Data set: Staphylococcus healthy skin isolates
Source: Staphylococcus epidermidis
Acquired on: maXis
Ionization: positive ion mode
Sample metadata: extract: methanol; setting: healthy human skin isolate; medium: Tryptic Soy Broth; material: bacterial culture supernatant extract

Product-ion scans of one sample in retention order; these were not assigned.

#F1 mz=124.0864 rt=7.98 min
124.084;100.0%
115.967;7.7%

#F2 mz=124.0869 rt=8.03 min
124.086;100.0%
124.056;12.8%

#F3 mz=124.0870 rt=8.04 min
124.087;100.0%
123.965;15.0%
123.089;11.5%
123.981;4.8%
123.118;4.4%

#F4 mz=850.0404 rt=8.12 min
808.003;100.0%
850.043;57.0%
481.989;21.9%
147.117;20.8%
807.908;16.8%
539.293;16.2%
595.021;16.2%
675.965;16.2%
210.073;14.8%
451.960;14.0%
523.937;13.7%
325.116;11.4%
436.953;10.8%
676.993;10.5%

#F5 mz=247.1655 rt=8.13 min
124.086;100.0%
247.162;62.4%

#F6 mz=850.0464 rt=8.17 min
807.993;100.0%
809.007;33.9%
482.997;30.7%
675.971;29.0%
848.495;28.6%
230.109;23.7%
299.911;21.6%
347.004;17.0%
203.126;16.6%
583.875;16.3%
344.775;15.9%
663.035;15.9%
370.987;15.2%
807.783;14.8%

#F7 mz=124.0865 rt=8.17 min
124.087;100.0%
107.060;7.4%

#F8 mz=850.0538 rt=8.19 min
807.992;100.0%
184.971;15.4%
675.973;13.2%
291.203;13.0%
485.866;12.3%
438.783;12.1%
808.997;12.1%
635.952;11.9%
695.004;11.5%
810.043;11.0%
759.999;10.8%
543.897;10.6%
568.103;10.6%
404.769;10.4%

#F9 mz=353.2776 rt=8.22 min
279.263;100.0%
331.305;86.5%
131.081;81.0%
351.278;75.6%
125.136;62.2%
331.335;60.8%
240.059;51.3%
113.076;44.6%
97.102;35.1%
351.034;17.6%

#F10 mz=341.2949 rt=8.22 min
325.289;100.0%
171.112;66.7%
197.035;48.8%
93.038;40.7%
209.083;39.8%
205.162;34.2%
229.129;34.2%
302.067;33.3%
251.267;29.3%
123.087;21.1%
206.126;18.7%
320.230;14.6%
87.053;13.8%
309.065;10.6%

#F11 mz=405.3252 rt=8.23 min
264.832;100.0%
294.131;92.2%
384.033;79.7%
274.095;60.9%
398.668;54.7%
403.136;46.9%
286.828;43.8%

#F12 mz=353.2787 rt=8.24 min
331.313;100.0%
199.167;39.5%
113.079;36.4%
252.133;34.6%
332.306;34.6%
285.012;33.9%
331.283;30.9%
351.216;26.5%
351.302;25.9%
351.354;22.2%
351.328;16.0%
82.943;10.5%

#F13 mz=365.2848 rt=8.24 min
365.280;100.0%
162.905;16.5%
306.029;14.9%
185.211;10.3%
222.093;5.0%

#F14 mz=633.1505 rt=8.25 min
633.149;100.0%
357.064;15.9%
373.107;13.8%
223.060;10.6%
299.056;10.2%
372.102;10.0%
445.115;9.9%
386.862;7.4%
373.075;7.2%
286.985;6.7%
205.126;6.6%
305.999;6.6%
226.041;6.3%
298.081;6.1%

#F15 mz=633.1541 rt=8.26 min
633.155;100.0%
225.050;37.4%
397.233;23.8%
251.107;22.7%
276.077;19.8%
373.106;18.1%
355.082;15.9%
373.072;15.6%
300.064;15.0%
374.109;15.0%
228.028;14.2%
631.444;13.6%
163.114;13.3%
256.865;13.3%

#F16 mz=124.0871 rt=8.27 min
124.088;100.0%
123.942;7.1%
124.038;6.3%
123.095;4.6%

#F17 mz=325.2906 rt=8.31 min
325.290;100.0%
285.281;10.3%
315.257;3.0%
243.234;2.8%
115.058;2.6%
95.087;2.2%
269.103;2.1%
267.260;1.7%
217.893;1.6%
190.904;1.5%
306.330;1.5%
286.273;1.2%
297.254;1.0%

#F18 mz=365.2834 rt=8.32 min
365.283;100.0%
113.098;16.8%
149.019;13.9%
336.889;11.2%
363.179;10.5%
305.245;7.6%
335.836;6.7%

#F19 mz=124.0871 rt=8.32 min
124.086;100.0%
123.092;15.2%
124.402;2.9%

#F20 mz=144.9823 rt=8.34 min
144.980;100.0%
121.965;73.8%
121.935;16.7%
131.972;12.1%
123.969;10.5%
85.073;10.2%

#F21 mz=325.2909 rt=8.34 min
325.292;100.0%
111.065;18.4%
80.950;16.6%
306.903;14.9%
184.210;12.8%
285.288;10.8%
202.125;9.3%
303.293;8.6%
116.057;6.3%
323.315;6.3%

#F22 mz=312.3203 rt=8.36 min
312.321;100.0%
270.266;20.9%
165.102;12.0%
271.278;9.5%
235.215;9.1%
135.121;7.5%
281.030;7.1%
181.067;6.4%
180.101;5.8%
253.255;5.8%
141.148;5.5%
142.950;5.3%
310.283;5.3%

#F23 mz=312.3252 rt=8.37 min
312.321;100.0%
141.088;9.4%
270.282;9.4%
271.296;8.8%
264.832;6.2%
295.234;6.2%
211.093;5.1%
296.157;4.8%
295.147;4.3%

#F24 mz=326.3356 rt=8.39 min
80.949;100.0%
285.301;86.3%
265.144;83.6%
286.266;83.6%
267.271;78.1%
285.278;78.1%
95.089;68.5%
171.118;54.8%
324.315;42.5%
267.250;34.2%
269.082;34.2%

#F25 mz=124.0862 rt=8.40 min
124.087;100.0%
123.093;9.4%
124.033;4.4%
124.500;1.6%

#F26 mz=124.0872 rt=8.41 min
124.088;100.0%
123.094;13.5%
124.019;7.1%
124.209;1.2%

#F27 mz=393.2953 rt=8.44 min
393.293;100.0%
149.025;71.6%
167.030;33.1%
150.021;13.3%
279.108;9.4%
279.146;9.2%
151.134;8.9%
281.145;8.2%
166.996;6.8%
168.030;6.8%
148.988;6.3%
280.164;6.2%
198.874;6.1%
311.090;5.5%

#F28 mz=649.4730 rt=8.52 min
649.479;100.0%
247.177;93.0%
411.244;38.6%
265.189;20.9%
219.187;18.9%
248.183;18.2%
647.458;17.3%
196.867;16.6%
116.071;14.4%
186.111;13.7%
248.044;13.3%
249.169;13.3%
393.228;13.0%
411.112;13.0%

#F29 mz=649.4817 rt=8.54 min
247.179;100.0%
248.185;61.7%
411.246;54.7%
219.183;35.1%
163.121;23.9%
427.282;23.1%
412.250;20.3%
122.098;18.9%
647.461;18.6%
273.099;17.9%
427.745;16.8%
632.464;16.8%
432.948;16.5%
235.080;15.8%

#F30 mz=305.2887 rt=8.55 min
305.291;100.0%
189.049;14.7%
162.905;13.9%
246.077;12.3%
303.283;5.7%

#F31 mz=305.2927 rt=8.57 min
305.294;100.0%
165.141;26.3%
233.042;21.2%
138.908;19.5%
164.903;19.1%
163.075;16.5%
185.868;14.8%
303.229;14.4%
271.051;9.3%
247.208;5.5%

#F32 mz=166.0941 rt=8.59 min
166.096;100.0%
124.091;23.5%
120.079;16.0%
124.064;6.2%

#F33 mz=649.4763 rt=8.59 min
247.181;100.0%
649.482;95.8%
411.252;27.1%
248.180;18.0%
284.823;12.6%
219.184;12.3%
647.451;11.7%
129.056;11.6%
393.213;10.3%
367.235;9.8%
394.228;8.5%
310.970;8.0%
385.268;7.5%
368.985;7.3%

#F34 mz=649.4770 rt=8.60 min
247.179;100.0%
411.240;24.1%
647.442;22.6%
631.472;22.3%
393.222;17.0%
177.143;14.7%
169.134;14.5%
386.251;12.7%
250.177;12.4%
265.180;12.4%
364.736;11.7%
507.370;10.9%
267.122;10.7%
248.151;10.2%

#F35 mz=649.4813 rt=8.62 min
649.484;100.0%
247.182;69.4%
452.740;25.7%
411.246;24.4%
233.169;19.3%
412.258;16.1%
284.967;15.8%
310.041;15.8%
249.166;14.2%
600.273;12.3%
178.902;11.5%
365.805;10.7%
423.151;10.7%
214.848;10.5%

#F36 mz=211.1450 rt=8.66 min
211.147;100.0%
183.156;16.6%
198.082;16.6%
138.125;12.3%
155.154;11.8%
185.157;9.6%
193.124;8.4%

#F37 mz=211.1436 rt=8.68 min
151.081;100.0%
123.074;93.9%
183.147;59.1%

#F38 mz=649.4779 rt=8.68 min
649.470;100.0%
247.176;63.4%
393.243;25.6%
219.180;18.8%
207.142;18.2%
381.301;18.2%
538.485;17.3%
251.184;17.0%
373.009;15.8%
247.093;15.5%
233.173;14.9%
361.932;14.9%
125.072;14.6%
235.123;12.8%

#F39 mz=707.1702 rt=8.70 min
707.169;100.0%
357.073;14.0%
356.071;13.9%
285.000;12.7%
447.117;12.6%
372.101;12.4%
301.055;11.4%
223.067;10.3%
447.981;9.3%
432.095;9.2%
372.078;8.8%
81.024;8.5%
446.119;8.4%
297.080;8.3%

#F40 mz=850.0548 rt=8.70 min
807.996;100.0%
808.984;20.0%
583.968;17.9%
249.121;15.0%
675.961;13.9%
809.023;13.3%
850.057;12.7%
286.982;12.0%
198.856;11.6%
388.988;11.2%
807.937;11.0%
230.901;10.8%
283.120;10.3%
359.931;10.3%

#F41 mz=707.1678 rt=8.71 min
373.099;100.0%
371.097;99.1%
299.075;89.3%
431.084;87.5%
374.090;83.9%
373.069;81.3%
87.045;73.2%
445.080;72.3%
225.049;70.5%
355.052;68.8%
356.069;64.3%
297.093;59.8%
117.079;57.1%
445.106;57.1%

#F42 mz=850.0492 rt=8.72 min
807.998;100.0%
604.827;14.9%
809.020;14.0%
281.957;12.0%
238.951;10.6%
808.872;10.6%
259.952;10.2%
458.696;9.6%
369.947;9.0%
225.036;8.6%
305.222;8.3%
588.161;8.3%
269.811;8.1%
528.703;8.1%

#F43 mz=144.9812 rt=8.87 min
121.967;100.0%
86.099;15.9%
103.961;15.3%
86.058;14.2%
121.946;8.6%
122.911;3.0%

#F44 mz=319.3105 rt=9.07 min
319.309;100.0%
123.095;11.4%
179.089;3.6%
249.229;3.5%
289.952;2.4%
276.245;2.3%
305.278;1.0%

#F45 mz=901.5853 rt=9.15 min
901.586;100.0%
645.334;14.6%
646.341;8.5%
347.092;8.3%
405.136;6.0%
659.361;6.0%
688.387;6.0%
538.500;5.9%
617.303;5.0%
647.332;4.8%
898.625;4.3%
428.169;3.5%
238.102;3.4%
899.822;3.2%

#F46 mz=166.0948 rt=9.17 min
166.094;100.0%
149.062;15.7%
124.092;14.9%
80.946;3.1%

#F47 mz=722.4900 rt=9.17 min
663.445;100.0%
551.332;69.4%
495.257;57.7%
439.199;41.8%
685.437;39.8%
665.461;35.8%
607.396;33.3%
664.453;31.2%
327.079;30.4%
440.195;21.1%
383.149;19.8%
496.271;18.2%
496.238;17.2%
307.112;16.3%

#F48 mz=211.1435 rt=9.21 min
169.057;100.0%
97.057;70.0%

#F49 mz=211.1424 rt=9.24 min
211.141;100.0%
185.072;11.9%

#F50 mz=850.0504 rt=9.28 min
808.016;100.0%
850.061;51.1%
807.940;44.0%
355.070;41.5%
359.029;41.1%
431.934;27.7%
471.970;27.0%
285.006;26.6%
807.880;25.5%
808.353;23.8%
474.944;23.0%
207.202;22.7%
445.255;22.0%
413.270;21.6%

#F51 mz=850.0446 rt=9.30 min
807.991;100.0%
675.985;43.4%
850.039;42.0%
371.092;26.9%
635.952;22.0%
207.029;18.9%
167.918;18.6%
245.909;16.3%
292.201;16.0%
807.897;16.0%
239.099;15.7%
513.315;15.4%
563.969;15.1%
122.099;14.9%

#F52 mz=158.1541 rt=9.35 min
158.152;100.0%
133.975;24.2%

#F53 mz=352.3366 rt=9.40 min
329.323;100.0%
352.338;90.7%
330.322;33.9%
331.328;6.2%
203.187;4.8%
329.249;4.5%
302.301;4.0%
204.171;3.9%
259.229;3.9%
154.083;3.9%
335.108;3.4%
111.108;3.2%
119.082;3.1%
127.091;3.0%

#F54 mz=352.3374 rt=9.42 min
352.338;100.0%
329.321;94.7%
330.326;20.9%
347.333;8.7%
331.322;4.8%
93.034;4.1%
97.100;4.0%
145.102;3.7%
75.022;3.7%
125.134;3.3%
161.136;3.2%
105.070;3.0%
259.244;2.4%
119.090;2.1%

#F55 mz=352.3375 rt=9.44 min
352.339;100.0%
329.320;95.4%
330.314;32.0%
331.331;17.8%
175.143;13.2%
115.050;10.9%
329.718;10.5%
350.322;9.0%
254.077;8.2%
280.345;8.2%
295.146;8.0%
350.348;7.9%
252.074;7.7%
329.274;6.7%

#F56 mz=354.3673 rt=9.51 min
137.084;100.0%
279.283;85.0%
215.129;75.0%
337.357;75.0%
329.321;63.8%
286.295;61.3%
321.213;50.0%
238.258;42.5%
309.942;35.0%
352.341;23.7%

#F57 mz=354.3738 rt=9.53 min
182.061;100.0%
240.071;76.5%
123.079;60.0%

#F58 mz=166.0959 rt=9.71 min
166.094;100.0%
120.084;23.6%

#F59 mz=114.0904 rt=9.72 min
114.090;100.0%

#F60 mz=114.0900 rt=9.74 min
114.091;100.0%
96.082;17.8%
89.247;9.5%
